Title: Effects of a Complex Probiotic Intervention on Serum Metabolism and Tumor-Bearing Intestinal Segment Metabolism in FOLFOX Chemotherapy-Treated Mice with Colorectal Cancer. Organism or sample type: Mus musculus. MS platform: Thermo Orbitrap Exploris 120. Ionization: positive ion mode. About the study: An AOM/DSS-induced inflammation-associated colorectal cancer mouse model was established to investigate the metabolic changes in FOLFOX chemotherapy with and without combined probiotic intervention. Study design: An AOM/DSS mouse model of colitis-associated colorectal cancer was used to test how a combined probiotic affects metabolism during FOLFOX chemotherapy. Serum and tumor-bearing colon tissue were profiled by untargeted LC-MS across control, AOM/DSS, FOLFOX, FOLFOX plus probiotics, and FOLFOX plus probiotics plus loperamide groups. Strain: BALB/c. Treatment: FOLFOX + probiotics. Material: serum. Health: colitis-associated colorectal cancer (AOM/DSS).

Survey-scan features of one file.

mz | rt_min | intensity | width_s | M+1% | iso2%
282.222 | 3.62 | 4.2e4 | 15 | - | -
93.082 | 3.64 | 2.8e6 | 3 | 5 | -
92.098 | 3.64 | 2.2e6 | 3 | - | -
109.102 | 3.64 | 1.6e5 | 3 | - | -
141.077 | 3.64 | 1.1e5 | 15 | - | -
102.066 | 3.64 | 1.1e5 | 13 | - | -
129.102 | 3.64 | 1.0e5 | 16 | - | -
125.107 | 3.64 | 8.1e4 | 15 | - | -
344.227 | 3.64 | 4.3e4 | 15 | - | -
202.071 | 3.64 | 4.1e4 | 6 | - | -
241.155 | 3.65 | 1.8e6 | 4 | 13 | -
203.114 | 3.65 | 1.4e6 | 4 | 7 | -
84.044 | 3.65 | 1.4e6 | 2 | - | -
74.097 | 3.65 | 8.3e5 | 86 | - | -
659.336 | 3.65 | 4.7e5 | 3 | - | -
231.170 | 3.65 | 2.2e5 | 3 | - | -
314.160 | 3.65 | 1.5e5 | 6 | - | -
217.155 | 3.65 | 1.4e5 | 2 | - | -
216.134 | 3.65 | 1.0e5 | 7 | - | -
173.103 | 3.65 | 9.9e4 | 14 | - | -
209.128 | 3.65 | 7.3e4 | 3 | - | -
202.180 | 3.65 | 7.3e4 | 16 | - | -
434.188 | 3.65 | 7.0e4 | 4 | - | -
231.109 | 3.65 | 6.2e4 | 6 | - | -
76.039 | 3.65 | 5.3e4 | 9 | - | -
224.128 | 3.65 | 4.5e4 | 13 | - | -
126.066 | 3.65 | 4.4e4 | 13 | - | -
283.083 | 3.66 | 2.4e6 | 3 | 8 | -
244.075 | 3.66 | 1.5e6 | 3 | - | -
120.066 | 3.66 | 9.0e5 | 12 | - | -
261.101 | 3.66 | 7.6e5 | 3 | - | -
220.106 | 3.66 | 7.1e5 | 3 | - | -
174.087 | 3.66 | 5.2e5 | 9 | 9 | -
299.057 | 3.66 | 4.5e5 | 3 | - | -
236.080 | 3.66 | 2.2e5 | 3 | - | -
166.053 | 3.66 | 2.0e5 | 8 | - | -
81.045 | 3.66 | 1.1e5 | 14 | - | -
157.061 | 3.66 | 9.5e4 | 9 | - | -
174.112 | 3.66 | 8.5e4 | 3 | - | -
132.113 | 3.66 | 8.3e4 | 4 | - | -
115.087 | 3.66 | 7.9e4 | 9 | - | -
400.990 | 3.66 | 7.2e4 | 5 | - | -
131.082 | 3.66 | 5.8e4 | 13 | - | -
171.076 | 3.66 | 5.3e4 | 13 | - | -
98.060 | 3.66 | 5.3e4 | 15 | - | -
424.950 | 3.66 | 5.2e4 | 4 | - | -
294.050 | 3.66 | 4.4e4 | 9 | - | -
164.029 | 3.66 | 4.1e4 | 12 | - | -
84.044 | 3.68 | 2.6e6 | 2 | - | -
267.134 | 3.68 | 8.0e5 | 3 | - | -
132.102 | 3.68 | 6.0e5 | 4 | - | -
157.083 | 3.68 | 5.3e5 | 13 | - | -
406.132 | 3.68 | 2.0e5 | 4 | - | -
318.986 | 3.68 | 1.4e5 | 5 | - | -
289.125 | 3.68 | 1.4e5 | 13 | - | -
139.062 | 3.68 | 1.2e5 | 14 | - | -
379.008 | 3.68 | 1.2e5 | 5 | - | -
166.086 | 3.68 | 8.8e4 | 13 | - | -
96.056 | 3.68 | 8.0e4 | 13 | - | -
226.180 | 3.68 | 5.9e4 | 12 | - | -
97.051 | 3.68 | 5.6e4 | 13 | - | -
165.066 | 3.68 | 5.0e4 | 13 | - | -
208.181 | 3.68 | 4.5e4 | 13 | - | -
145.061 | 3.68 | 4.2e4 | 6 | - | -
262.128 | 3.69 | 5.0e5 | 3 | - | -
253.015 | 3.69 | 2.7e5 | 6 | - | -
295.025 | 3.69 | 1.1e5 | 5 | - | -
186.149 | 3.69 | 6.3e4 | 4 | - | -
213.098 | 3.69 | 4.9e4 | 7 | - | -
199.094 | 3.69 | 4.7e4 | 6 | - | -
171.113 | 3.69 | 4.4e4 | 6 | - | -
176.128 | 3.70 | 1.9e6 | 3 | - | -
175.119 | 3.70 | 1.5e6 | 6 | 7 | -
185.032 | 3.70 | 1.2e6 | 5 | 5 | 7
359.124 | 3.70 | 4.1e5 | 5 | - | -
118.086 | 3.70 | 3.8e5 | 15 | - | -
102.055 | 3.70 | 3.1e5 | 28 | - | -
430.162 | 3.70 | 2.4e5 | 5 | 23 | -
375.098 | 3.70 | 1.5e5 | 5 | - | -
207.014 | 3.70 | 1.4e5 | 4 | - | -
167.022 | 3.70 | 1.3e5 | 4 | - | -
288.087 | 3.70 | 1.1e5 | 5 | - | -
276.196 | 3.70 | 1.1e5 | 13 | - | -
281.048 | 3.70 | 9.4e4 | 5 | - | -
172.133 | 3.70 | 8.1e4 | 4 | - | -
100.112 | 3.70 | 7.0e4 | 15 | - | -
136.062 | 3.70 | 7.0e4 | 15 | - | -
91.050 | 3.70 | 7.0e4 | 11 | - | -
457.162 | 3.70 | 7.0e4 | 5 | - | -
182.081 | 3.70 | 6.4e4 | 9 | - | -
381.982 | 3.70 | 6.2e4 | 5 | - | -
291.070 | 3.70 | 6.1e4 | 6 | - | -
236.113 | 3.70 | 5.9e4 | 3 | - | -
120.081 | 3.70 | 5.8e4 | 14 | - | -
189.160 | 3.70 | 5.8e4 | 15 | - | -
138.077 | 3.70 | 5.8e4 | 14 | - | -
133.097 | 3.70 | 5.4e4 | 5 | - | -
292.127 | 3.70 | 5.3e4 | 4 | - | -
315.087 | 3.70 | 5.3e4 | 5 | - | -
441.094 | 3.70 | 5.0e4 | 3 | - | -
121.069 | 3.70 | 4.6e4 | 9 | - | -
110.071 | 3.70 | 4.6e4 | 14 | - | -
268.989 | 3.70 | 4.3e4 | 4 | - | -
244.191 | 3.70 | 4.1e4 | 11 | - | -
191.040 | 3.72 | 2.1e6 | 6 | 5 | -
360.202 | 3.72 | 1.1e6 | 4 | 19 | -
101.071 | 3.72 | 8.1e5 | 6 | - | -
359.092 | 3.72 | 7.9e5 | 4 | 9 | -
151.048 | 3.72 | 6.8e5 | 5 | - | -
152.032 | 3.72 | 6.1e5 | 5 | - | -
527.143 | 3.72 | 4.6e5 | 5 | - | -
148.074 | 3.72 | 3.6e5 | 5 | - | -
214.107 | 3.72 | 2.9e5 | 4 | - | -
213.022 | 3.72 | 2.0e5 | 5 | - | -
381.073 | 3.72 | 1.7e5 | 4 | - | -
444.069 | 3.72 | 1.6e5 | 4 | - | -
85.048 | 3.72 | 1.4e5 | 15 | - | -
125.071 | 3.72 | 1.0e5 | 15 | - | -
298.000 | 3.72 | 9.5e4 | 5 | - | -
131.047 | 3.72 | 8.2e4 | 5 | - | -
338.342 | 3.72 | 7.0e4 | 17 | - | -
465.055 | 3.72 | 6.5e4 | 5 | - | -
159.088 | 3.72 | 6.4e4 | 9 | - | -
446.136 | 3.72 | 6.0e4 | 4 | - | -
124.024 | 3.72 | 5.8e4 | 15 | - | -
758.570 | 3.72 | 4.8e4 | 14 | - | -
496.340 | 3.72 | 4.8e4 | 13 | - | -
80.050 | 3.72 | 4.4e4 | 6 | - | -
165.102 | 3.72 | 4.4e4 | 14 | - | -
487.038 | 3.72 | 4.3e4 | 4 | - | -
365.069 | 3.74 | 4.3e5 | 6 | - | -
616.194 | 3.74 | 4.2e5 | 4 | - | -
464.117 | 3.74 | 4.1e5 | 5 | - | -
101.060 | 3.74 | 2.1e5 | 3 | - | -
614.484 | 3.74 | 1.3e5 | 6 | - | -
98.975 | 3.74 | 1.2e5 | 18 | - | -
199.001 | 3.74 | 9.5e4 | 39 | - | -
622.173 | 3.75 | 1.8e6 | 3 | - | -
125.000 | 3.75 | 1.8e6 | 3 | - | -
261.605 | 3.75 | 1.3e6 | 2 | - | -
283.110 | 3.75 | 9.9e5 | 3 | - | -
240.099 | 3.75 | 7.4e5 | 3 | - | -
492.669 | 3.75 | 7.3e5 | 3 | - | -
559.177 | 3.75 | 6.7e5 | 3 | - | -
426.113 | 3.75 | 6.4e5 | 3 | - | -
124.997 | 3.75 | 6.1e5 | 3 | - | -
262.604 | 3.75 | 4.8e5 | 3 | - | -
385.124 | 3.75 | 4.8e5 | 3 | - | -
86.097 | 3.75 | 4.1e5 | 4 | - | -
408.643 | 3.75 | 3.9e5 | 2 | - | -
98.985 | 3.75 | 3.7e5 | 3 | - | -
86.095 | 3.75 | 3.6e5 | 3 | - | -
161.130 | 3.75 | 3.1e5 | 3 | - | -
98.982 | 3.75 | 3.0e5 | 3 | - | -
198.974 | 3.75 | 2.3e5 | 3 | - | -
616.227 | 3.75 | 1.8e5 | 3 | - | -
388.255 | 3.75 | 1.7e5 | 4 | - | -
318.077 | 3.75 | 1.5e5 | 4 | - | -
611.186 | 3.75 | 1.5e5 | 3 | - | -
70.023 | 3.75 | 1.5e5 | 3 | - | -
685.205 | 3.75 | 1.4e5 | 5 | - | -
92.037 | 3.75 | 1.3e5 | 30 | - | -
361.087 | 3.76 | 3.0e6 | 3 | - | -
404.131 | 3.76 | 2.2e6 | 3 | 16 | -
483.187 | 3.76 | 1.9e6 | 3 | - | -
386.120 | 3.76 | 1.5e6 | 3 | 16 | -
384.065 | 3.76 | 1.5e6 | 3 | - | -
521.181 | 3.76 | 1.4e6 | 3 | - | -
539.156 | 3.76 | 1.2e6 | 3 | - | -
521.142 | 3.76 | 1.1e6 | 3 | 17 | -
501.197 | 3.76 | 1.0e6 | 3 | - | -
403.135 | 3.76 | 4.9e5 | 3 | - | -
420.100 | 3.76 | 4.7e5 | 2 | - | -
71.072 | 3.76 | 4.4e5 | 3 | - | -
383.069 | 3.76 | 4.4e5 | 3 | - | -
360.124 | 3.76 | 4.2e5 | 4 | - | -
440.061 | 3.76 | 4.0e5 | 4 | - | -
533.121 | 3.76 | 3.1e5 | 5 | - | -
344.073 | 3.76 | 2.7e5 | 4 | - | -
368.109 | 3.76 | 2.6e5 | 3 | - | -
302.073 | 3.76 | 1.9e5 | 3 | - | -
432.281 | 3.76 | 1.1e5 | 6 | - | -
167.010 | 3.76 | 1.1e5 | 3 | - | -
174.128 | 3.76 | 1.0e5 | 6 | - | -
570.458 | 3.76 | 1.0e5 | 11 | - | -
199.999 | 3.76 | 1.0e5 | 6 | - | -
658.508 | 3.76 | 9.9e4 | 6 | - | -
540.447 | 3.76 | 8.7e4 | 10 | - | -
473.142 | 3.78 | 7.9e5 | 3 | - | -
491.153 | 3.78 | 7.2e5 | 3 | - | -
673.221 | 3.78 | 4.4e5 | 3 | - | -
414.186 | 3.78 | 4.4e5 | 6 | - | -
189.123 | 3.78 | 4.1e5 | 3 | - | -
225.100 | 3.78 | 3.6e5 | 3 | - | -
432.222 | 3.78 | 3.3e5 | 4 | - | -
244.095 | 3.78 | 1.9e5 | 5 | - | -
236.993 | 3.78 | 1.4e5 | 4 | - | -
227.081 | 3.78 | 1.2e5 | 4 | - | -
526.432 | 3.78 | 1.1e5 | 6 | - | -
147.065 | 3.78 | 8.2e4 | 8 | - | -
